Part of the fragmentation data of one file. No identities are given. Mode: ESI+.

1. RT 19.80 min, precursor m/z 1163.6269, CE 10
1159.0023/100 1157.2485/80 1156.9987/80 1158.7506/78 1161.9999/73 1155.3726/39 1160.5128/29 1158.8734/28 1156.8706/27 1154.7458/23 1158.5027/21 1156.7399/20 1149.4943/18 1163.6300/18

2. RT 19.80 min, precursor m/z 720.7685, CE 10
720.7670/100 710.7651/12 711.2660/7 711.7679/2 177.0874/1

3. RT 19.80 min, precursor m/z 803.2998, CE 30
173.1280/100 70.0647/53 201.1230/46 233.1281/29 86.0960/22 129.1018/22 136.0752/18 261.1230/13 84.0439/12 101.0705/12 84.0803/10 120.0803/10 272.1602/9 141.1018/9

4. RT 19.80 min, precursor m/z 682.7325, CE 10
682.7333/100 289.1502/1

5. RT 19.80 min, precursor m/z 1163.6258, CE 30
129.0973/100 239.1095/98 84.0756/73 352.1940/46 120.0759/40 86.0914/38 195.0831/25 423.2314/17 147.0716/17 248.1198/17 110.0663/15 167.0880/14 222.0829/13 70.0600/13

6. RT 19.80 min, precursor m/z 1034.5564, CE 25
239.1142/100 129.1026/96 86.0968/84 84.0812/51 352.1982/50 120.0812/43 147.0768/35 248.1245/27 195.0880/23 423.2354/21 136.0761/21 102.0554/21 70.0656/20 130.0502/16

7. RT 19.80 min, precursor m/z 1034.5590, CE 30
129.1026/100 239.1144/79 84.0812/68 86.0968/64 120.0812/40 352.1984/32 110.0717/27 70.0656/25 195.0881/24 147.0769/19 84.0448/16 167.0931/15 136.0761/14 102.0554/13

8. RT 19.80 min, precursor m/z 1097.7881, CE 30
129.1025/100 239.1141/77 86.0968/74 84.0812/65 120.0811/44 352.1981/41 70.0655/27 147.0767/25 136.0760/22 195.0879/21 110.0716/20 84.0447/18 248.1244/17 102.0553/17

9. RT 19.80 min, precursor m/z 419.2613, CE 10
419.2600/100 71.0852/3 355.9488/3 85.1006/2 149.0225/2 127.1474/2 396.0719/1 275.1639/1 337.9393/1 402.1669/1

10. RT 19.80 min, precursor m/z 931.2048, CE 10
931.2103/100 927.4025/85 927.3007/72 925.9996/65 927.0996/54 927.2004/53 925.7996/51 925.7012/41 924.4044/39 924.5040/39 927.6024/31 924.7011/26 863.9874/26 926.9024/26

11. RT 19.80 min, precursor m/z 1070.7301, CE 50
70.0649/100 84.0804/50 129.1019/44 173.1282/42 86.0961/37 84.0442/24 136.0754/24 110.0710/23 233.1282/20 101.0707/19 120.0805/16 201.1232/11 261.1232/8 141.1019/7

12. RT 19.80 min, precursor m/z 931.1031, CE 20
239.1105/100 864.2357/81 863.9859/81 86.0922/81 129.0983/80 864.4857/63 863.7357/57 927.2000/56 927.1007/48 931.0977/44 352.1950/43 147.0724/38 248.1204/37 926.0002/37

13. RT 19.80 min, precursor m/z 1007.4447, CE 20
209.1035/100 86.0968/60 129.1025/57 864.2360/44 248.1243/43 863.9852/41 593.3275/38 1005.9416/37 147.0767/34 864.4871/31 1003.3412/26 120.0811/26 863.7346/24 308.1717/23

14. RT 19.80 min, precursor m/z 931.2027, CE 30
129.1027/100 86.0969/74 239.1144/64 84.0812/60 120.0812/37 70.0656/33 110.0717/28 352.1985/24 195.0881/20 102.0554/17 147.0769/16 84.0449/16 136.0761/13 130.0503/12

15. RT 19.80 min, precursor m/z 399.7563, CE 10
399.7560/100 103.0738/13 391.2428/11 147.1001/9 133.0844/9 89.0580/6 221.1370/5 177.1107/4 391.7447/3 243.1504/3 59.0473/3 265.1634/2 302.6979/2 377.7423/2

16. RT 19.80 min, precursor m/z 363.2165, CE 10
363.2163/100 232.9852/2 159.1162/1

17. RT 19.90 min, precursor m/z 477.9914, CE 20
454.9751/100 472.9857/69 375.0181/36 436.9644/27 266.9604/16 393.0288/14 455.9782/10 284.9711/10 357.0077/9 473.9892/7 477.9914/5 391.0127/4

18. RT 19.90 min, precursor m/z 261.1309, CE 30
261.1309/100 237.9083/1 175.9078/1 196.9893/1

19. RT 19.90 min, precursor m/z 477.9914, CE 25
375.0181/100 266.9604/77 454.9751/61 284.9710/50 393.0288/41 472.9857/32 357.0076/22 436.9645/22 376.0214/9 391.0130/8 248.9496/8 455.9784/7 398.0343/6 373.0025/5

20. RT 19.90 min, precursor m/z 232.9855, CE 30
153.0285/100 125.9356/21 69.0696/7 232.9855/7 86.0961/6

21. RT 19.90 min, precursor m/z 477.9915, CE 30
266.9604/100 284.9710/65 375.0181/65 393.0288/32 357.0076/12 454.9750/10 248.9497/10 289.9763/7 376.0214/6 267.9638/5 472.9857/5 311.0562/5

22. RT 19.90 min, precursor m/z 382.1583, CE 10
382.1582/100 381.1885/2 381.3155/1

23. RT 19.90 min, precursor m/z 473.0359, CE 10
450.0197/100 468.0303/44 353.0362/19 432.0090/14 432.9916/14 335.0255/10 473.0353/5 371.0467/4 352.0523/4 414.9825/4

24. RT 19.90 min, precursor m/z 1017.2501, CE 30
274.1191/100 246.1241/62 120.0812/30 187.0870/26 70.0656/22 277.1187/19 569.2319/18 156.0772/16 132.0812/16 275.1226/14 421.1875/14 169.1340/13 115.0507/13 110.0717/12

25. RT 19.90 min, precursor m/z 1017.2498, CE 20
274.1189/100 569.2317/50 765.3528/42 383.1801/42 246.1240/40 421.1873/29 550.2300/22 277.1185/22 383.6818/17 197.1288/16 418.6987/15 275.1225/14 169.1339/14 766.3547/13

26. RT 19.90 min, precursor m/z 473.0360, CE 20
353.0360/100 335.0255/50 371.0468/26 262.9890/17 354.0394/9 297.1667/8 280.9996/6 376.0521/5 336.0289/4 244.9783/4

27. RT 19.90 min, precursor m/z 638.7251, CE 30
120.0805/100 72.0805/15 166.0860/11 491.6562/8 482.6512/8 565.1907/7 440.1431/6 121.0839/6 454.1402/5 240.1340/5 325.0977/5

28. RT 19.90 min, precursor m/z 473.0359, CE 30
262.9890/100 280.9997/50 353.0362/38 244.9784/24 335.0256/19 297.1667/13 371.0471/12 286.0052/6 263.9923/4

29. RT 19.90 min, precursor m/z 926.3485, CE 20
382.1724/100 497.1994/86 430.1571/85 316.1140/76 413.1301/49 230.0774/41 244.0931/40 268.1295/36 298.1037/36 412.1466/36 344.1206/35 240.1346/35 354.1775/28 327.0938/24

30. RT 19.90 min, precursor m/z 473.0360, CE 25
353.0362/100 262.9891/75 335.0257/51 280.9998/32 371.0468/30 297.1668/18 244.9785/16 354.0393/9 376.0524/6 286.0055/5 262.0049/5 336.0289/5

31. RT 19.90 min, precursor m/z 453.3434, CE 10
453.3433/100

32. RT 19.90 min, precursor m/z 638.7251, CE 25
120.0805/100 565.1910/20 166.0859/13 72.0805/12 482.6508/11 565.6920/9 491.6565/9 638.7251/9 454.1407/7 440.1427/6 121.0838/6 240.1338/5 337.1503/5 542.1889/5

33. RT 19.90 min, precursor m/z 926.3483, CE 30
72.0810/100 240.1345/53 230.0774/32 87.0555/28 298.1036/26 337.1509/25 268.1294/25 70.0289/22 187.0716/19 214.1189/18 382.1722/18 497.1993/18 88.0395/15 316.1136/13

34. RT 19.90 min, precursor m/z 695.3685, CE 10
695.6188/100 695.3684/69

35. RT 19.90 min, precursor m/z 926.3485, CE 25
72.0810/100 240.1346/89 230.0775/73 382.1725/68 268.1295/62 298.1037/57 316.1139/56 497.1994/48 244.0931/43 337.1510/42 214.1189/42 87.0555/41 327.0939/31 344.1207/28

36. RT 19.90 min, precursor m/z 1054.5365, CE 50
70.0627/100 183.1470/27 213.0849/24 86.0940/11 84.0420/11 101.0686/11 211.1421/11 339.2009/8 120.0785/8 169.1314/7 185.0899/7 197.1263/6 72.0784/5 242.1480/4

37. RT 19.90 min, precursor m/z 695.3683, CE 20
695.3685/100 187.1080/31 215.1029/17 669.3584/4 642.0951/4 691.1164/4 691.3664/4 669.6091/4 642.3462/4 86.0968/3 641.8447/3 669.1078/3 188.1116/3 691.6158/2

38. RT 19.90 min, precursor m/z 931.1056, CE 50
84.0809/100 110.0714/84 129.1024/79 70.0653/63 86.0966/51 120.0809/31 239.1141/22 84.0446/19 136.0758/18 195.0879/15 167.0930/13 122.0714/12 83.0606/9 207.1131/9

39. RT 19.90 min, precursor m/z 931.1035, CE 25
129.1024/100 239.1139/95 86.0966/81 84.0810/47 120.0809/42 352.1979/41 70.0653/29 147.0765/23 195.0877/23 110.0714/23 102.0551/21 248.1242/18 136.0758/17 84.0446/15

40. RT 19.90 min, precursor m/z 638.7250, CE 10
638.7250/100

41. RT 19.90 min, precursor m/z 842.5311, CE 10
842.5304/100 825.5044/5 637.0481/3 540.0648/1 147.0976/1 103.0713/1 433.0681/1 133.0818/1 620.0214/1 177.1082/1 826.5084/1 638.0502/1

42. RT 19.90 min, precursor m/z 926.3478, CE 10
430.1568/100 611.2418/91 740.2843/63 926.3484/34 316.1140/31 545.1838/27 659.2266/23 497.1990/18 612.2394/14 909.3222/14 413.1298/12 741.2845/12 382.1722/9 412.1463/9

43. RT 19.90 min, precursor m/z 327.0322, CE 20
262.9897/100 304.0163/45 244.9791/37 286.0057/34 89.0597/30 133.0859/23 281.0003/22 240.0543/13 199.0277/12 322.0270/9 222.0438/9 181.0172/6 206.0109/4 177.1121/4

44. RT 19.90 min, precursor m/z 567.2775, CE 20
567.2771/100 391.2449/83 232.9845/62 487.0469/24 476.9564/14 392.2481/10 458.9455/8 180.0460/7 184.0722/5 378.9893/5 505.0578/5 488.0509/4 233.9878/4 396.9996/4

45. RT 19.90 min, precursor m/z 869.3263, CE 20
373.1354/100 497.1990/70 382.1721/58 740.2843/52 355.1249/33 244.0929/30 230.0773/26 611.2419/25 488.1623/23 268.1292/21 594.2153/20 356.1086/20 585.1786/18 259.0926/17

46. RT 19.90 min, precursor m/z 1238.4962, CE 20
382.1726/100 373.1359/79 497.1996/74 244.0933/69 430.1573/45 120.0813/34 344.1206/33 230.0777/28 611.2429/27 740.2851/26 359.1202/25 316.1132/24 355.1254/22 354.1776/20

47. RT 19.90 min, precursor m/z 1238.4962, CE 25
382.1726/100 120.0812/99 244.0933/73 72.0813/68 240.1349/65 230.0777/64 373.1359/40 344.1207/39 268.1297/37 497.1996/33 354.1778/32 214.1192/31 337.1511/31 327.0940/31

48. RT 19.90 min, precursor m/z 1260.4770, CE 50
447.1970/100 367.1231/53 376.1598/46 227.0647/45 266.0755/41 238.0806/40 470.1502/32 245.0904/30 404.1546/26 249.0490/24 262.1170/24 374.1328/20 359.1333/19 453.1234/19

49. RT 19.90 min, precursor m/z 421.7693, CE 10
421.7692/100 103.0736/10 133.0843/8 413.2559/7 147.1000/7 89.0579/5 177.1107/4 221.1371/3 243.1502/3 59.0472/3 413.7578/2 265.1636/2 232.9843/2 237.1598/2

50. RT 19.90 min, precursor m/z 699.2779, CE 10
177.0869/100 324.1553/39 699.2781/37 654.7543/23 655.2555/15 690.2721/8 690.7722/7 528.2446/7 325.1583/5 178.0904/5 611.2389/4 657.2875/4

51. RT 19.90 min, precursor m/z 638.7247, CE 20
638.7248/100 565.1907/4 630.2136/2 565.6924/2 556.1854/1 120.0809/1 629.7200/1 630.7141/1 542.1879/1 556.6852/1 505.1638/1 482.6505/1

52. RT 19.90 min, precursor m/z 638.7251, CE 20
120.0805/100 638.7248/96 565.1908/42 565.6926/20 166.0859/19 482.6512/17 448.1427/10 491.6565/9 72.0803/9 542.1878/9 505.1640/9 454.1402/9 556.1860/8 630.2125/7

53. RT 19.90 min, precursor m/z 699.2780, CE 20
177.0871/100 120.0809/57 60.0446/18 324.1555/18 235.1078/14 240.1343/7 268.1293/6 90.0552/6 72.0810/5 178.0907/5 159.0766/5 383.1554/5 612.2259/4

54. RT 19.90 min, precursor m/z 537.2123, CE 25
120.0805/100 121.0838/7 72.0806/6 102.0548/5

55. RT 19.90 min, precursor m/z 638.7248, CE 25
638.7248/100 565.1908/23 120.0808/14 565.6923/11 630.2137/7 542.1881/5 482.6513/4 556.1856/4 629.7195/3 556.6832/3 630.7143/3 505.1641/3 166.0862/3 448.1426/3

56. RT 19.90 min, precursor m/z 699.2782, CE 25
177.0870/100 120.0808/97 60.0445/31 235.1077/18 72.0809/14 324.1552/12 240.1342/11 90.0550/8 268.1292/8 159.0765/8 612.2254/7 207.1128/6 497.1988/6 121.0841/5

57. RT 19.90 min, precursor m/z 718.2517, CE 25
718.2515/100 527.1772/20 682.7331/16 469.6635/12 120.0809/10 527.6772/10 683.2345/9 470.1616/7 177.0870/6 709.2454/6 709.7445/6 673.7275/5 72.0808/5 584.6893/5

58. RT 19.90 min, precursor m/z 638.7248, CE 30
120.0808/100 565.1907/77 638.7247/69 565.6921/35 482.6513/26 491.6565/23 542.1880/16 166.0862/15 556.6801/12 454.1404/11 483.1510/11 556.1856/11 448.1425/10 72.0809/10

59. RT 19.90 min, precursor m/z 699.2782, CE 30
120.0808/100 177.0870/67 60.0446/32 72.0809/20 235.1077/14 240.1343/11 159.0764/8 90.0551/8 207.1129/8 268.1293/7 121.0841/6 324.1552/5 497.1991/5 306.1447/5

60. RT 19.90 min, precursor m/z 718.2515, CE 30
120.0808/100 72.0809/48 718.2516/46 527.1769/37 469.6636/37 177.0870/28 682.7328/27 527.6777/21 240.1342/19 470.1619/19 491.6585/17 235.1076/15 683.2340/14 434.1446/12

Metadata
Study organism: Homo sapiens
Dataset: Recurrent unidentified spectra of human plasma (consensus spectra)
